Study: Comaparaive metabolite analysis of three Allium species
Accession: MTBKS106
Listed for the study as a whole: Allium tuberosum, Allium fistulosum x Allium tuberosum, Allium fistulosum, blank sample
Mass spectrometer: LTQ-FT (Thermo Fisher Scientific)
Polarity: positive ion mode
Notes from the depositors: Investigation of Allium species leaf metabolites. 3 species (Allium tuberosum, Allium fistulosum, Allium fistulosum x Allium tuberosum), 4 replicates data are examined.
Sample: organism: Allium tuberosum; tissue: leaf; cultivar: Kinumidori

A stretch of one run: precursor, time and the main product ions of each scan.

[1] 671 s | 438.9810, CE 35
420.861:999 393.891:189 402.931:101 332.954:68 394.917:57 377.030:46 304.983:37

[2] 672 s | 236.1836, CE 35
166.121:999 151.077:115 218.052:53 180.197:51 221.036:50 179.116:48 194.884:44 189.994:36 207.829:25

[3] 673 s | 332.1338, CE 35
314.113:999 170.137:84 152.158:65

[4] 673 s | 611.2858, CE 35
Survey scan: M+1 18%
398.232:999 449.213:983 448.143:431 397.250:420 578.239:333 450.285:184 399.284:180 437.125:144 195.082:144 366.242:136 369.202:100 579.386:85 436.191:71 365.280:68 368.236:64 196.164:63 236.193:59 237.187:49

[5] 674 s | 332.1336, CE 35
314.182:999 170.105:80 152.084:68

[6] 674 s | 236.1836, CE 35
86.103:999 87.113:523 166.162:302 218.034:30 180.182:22

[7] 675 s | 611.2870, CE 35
449.197:999 398.218:977 448.205:425 397.242:408 578.279:297 450.179:185 399.224:147 195.035:120 366.356:112 579.280:98 437.154:91 369.220:74 436.282:67 236.174:64 365.298:63 196.190:51 435.398:46 367.363:45

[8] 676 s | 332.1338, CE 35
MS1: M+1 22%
314.176:999 170.129:81 152.079:66 108.101:25

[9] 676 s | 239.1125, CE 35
197.851:999 221.102:920 194.123:592 223.122:577 195.225:445 211.122:416 203.054:364 229.852:355 193.161:242 224.213:232 218.826:224 133.006:193 195.971:164 163.180:149 184.891:135 147.039:89 127.156:85 164.852:77

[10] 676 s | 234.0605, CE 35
192.926:999 170.042:335 216.060:255 192.003:247 189.980:191 187.953:191 210.858:182 219.042:159 206.010:155 206.931:73 191.026:59 142.017:39 178.042:38 204.010:37 186.084:35 198.253:31 177.193:25 171.962:22

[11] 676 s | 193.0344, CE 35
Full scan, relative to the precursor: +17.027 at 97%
176.963:999 174.991:819 149.052:549 177.992:361 136.983:252 165.163:156 152.023:142 160.994:96 133.160:65 172.136:54 97.007:43 183.846:41 121.091:35 128.952:32 154.999:26 153.101:24 131.052:24

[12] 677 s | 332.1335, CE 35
314.137:999 170.203:76 152.116:62 108.092:26

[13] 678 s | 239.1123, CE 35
198.006:999 221.071:957 223.082:547 196.999:446 194.823:342 133.038:285 216.098:262 192.887:191 163.036:158 211.094:156 222.051:144 194.040:136 178.982:133 207.167:128 169.174:120 227.825:102 153.092:98 206.111:89

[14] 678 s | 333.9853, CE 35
315.160:999 316.151:118 171.092:49 170.101:38 153.133:36 152.161:34

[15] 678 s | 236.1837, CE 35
166.084:999 218.126:109 190.078:84 180.212:83 151.138:80 208.155:55 195.103:49 227.178:41 172.196:21

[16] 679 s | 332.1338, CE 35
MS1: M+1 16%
314.140:999 170.177:77 152.112:64

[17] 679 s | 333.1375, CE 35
315.133:999 314.161:206 170.092:53 171.202:50 152.110:41 153.113:37

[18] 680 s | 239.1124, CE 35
220.953:999 198.004:821 222.992:538 194.208:290 224.051:270 211.194:208 192.944:181 216.093:171 197.179:159 222.233:157 229.861:153 198.876:132 151.040:103 207.161:99 163.144:81 202.974:76 169.040:76 157.146:71

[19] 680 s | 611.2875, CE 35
398.207:999 449.227:952 397.209:411 448.242:389 578.315:274 450.295:224 399.228:172 369.171:150 195.198:130 366.254:123 437.189:118 579.296:92 436.233:67 368.247:65 196.199:61 365.369:60 236.208:60 237.164:48

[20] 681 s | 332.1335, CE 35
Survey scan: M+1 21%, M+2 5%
314.161:999 170.190:78 152.117:60 108.121:26

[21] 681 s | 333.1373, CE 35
315.131:999 314.266:203 170.107:54 171.060:50 152.088:46 153.102:39

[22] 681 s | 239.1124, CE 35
198.067:999 222.887:831 211.090:659 221.021:461 194.134:428 195.126:258 215.993:251 133.029:236 163.096:199 183.179:196 124.966:175 193.144:167 225.019:146 110.125:141 211.944:136 224.131:129 229.924:118 151.020:102

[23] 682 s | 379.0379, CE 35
310.978:999 310.011:364 361.109:22

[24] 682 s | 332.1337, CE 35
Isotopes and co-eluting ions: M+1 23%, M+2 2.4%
314.104:999 170.181:90 152.192:73

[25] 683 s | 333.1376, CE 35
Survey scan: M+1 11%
315.139:999 314.166:173 170.139:45 171.203:43 152.117:40 153.202:38

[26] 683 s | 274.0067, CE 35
255.871:999 228.039:568 245.994:530 211.994:347 229.875:231 233.087:125 259.138:116 214.015:113 253.924:111 217.050:105 203.232:100 169.944:98 121.065:87 210.042:85 215.241:82 251.062:80 244.222:73 161.107:69

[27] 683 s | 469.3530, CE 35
451.012:999 423.113:321 423.995:309 450.357:303 334.968:216 365.147:201 378.883:174 307.151:158 437.074:147 376.984:127 425.332:123 276.985:121 315.326:115 308.226:88 408.958:75 333.233:74 339.935:73 380.118:72

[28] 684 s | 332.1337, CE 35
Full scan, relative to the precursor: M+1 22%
314.179:999 170.128:84 152.103:58

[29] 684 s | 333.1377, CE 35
315.179:999 314.165:236 170.120:57 171.110:47 152.053:46 153.138:33

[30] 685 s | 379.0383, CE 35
310.985:999 309.972:322
